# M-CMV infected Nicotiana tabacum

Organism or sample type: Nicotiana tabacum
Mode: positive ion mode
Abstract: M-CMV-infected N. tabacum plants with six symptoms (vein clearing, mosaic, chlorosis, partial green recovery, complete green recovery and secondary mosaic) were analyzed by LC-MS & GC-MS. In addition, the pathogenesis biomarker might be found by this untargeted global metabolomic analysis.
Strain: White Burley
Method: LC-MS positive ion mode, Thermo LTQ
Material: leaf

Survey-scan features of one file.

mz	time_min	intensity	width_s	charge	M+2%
445.5	5.53	2.8e4	3	1	-
851.8	5.53	2.7e4	3	-	-
780.6	5.53	2.7e4	3	1	-
328.3	5.53	2.7e4	4	-	-
905.8	5.53	2.6e4	7	-	-
507.5	5.53	1.8e4	4	-	-
485.4	5.53	1.5e4	5	1	-
546.6	5.53	1.4e4	3	-	-
949.5	5.53	1.4e4	3	-	-
718.1	5.53	1.3e4	2	-	-
536.3	5.53	1.2e4	4	-	-
388.4	5.53	1.2e4	3	-	-
370.5	5.54	2.0e4	2	-	-
929.6	5.54	1.7e4	4	-	-
480.1	5.54	1.6e4	3	-	-
463.5	5.54	1.6e4	3	-	-
502.5	5.54	1.5e4	2	1	-
283.3	5.54	1.3e4	5	-	-
458.6	5.54	1.3e4	3	-	-
662.6	5.54	1.2e4	11	-	-
585.7	5.54	3.5e4	3	1	-
746.6	5.54	2.1e4	3	1	-
640.5	5.54	2.1e4	6	-	-
374.3	5.54	1.2e4	4	-	-
642.8	5.54	1.1e4	5	-	-
837.3	5.55	6.1e4	3	1	-
758.7	5.55	5.4e4	3	1	-
786.7	5.55	1.6e4	2	-	-
833.6	5.55	1.4e4	4	-	-
288.3	5.56	2.5e4	4	-	-
399.4	5.56	1.9e4	2	-	-
922.1	5.56	1.2e4	6	-	-
699.0	5.57	2.6e4	3	-	-
295.0	5.57	2.5e4	3	-	-
375.5	5.57	1.4e4	2	-	-
888.8	5.57	4.0e4	9	-	-
785.6	5.57	2.0e4	6	-	-
914.8	5.57	1.3e4	7	-	-
668.5	5.57	1.3e4	3	-	-
320.3	5.58	2.2e4	3	-	-
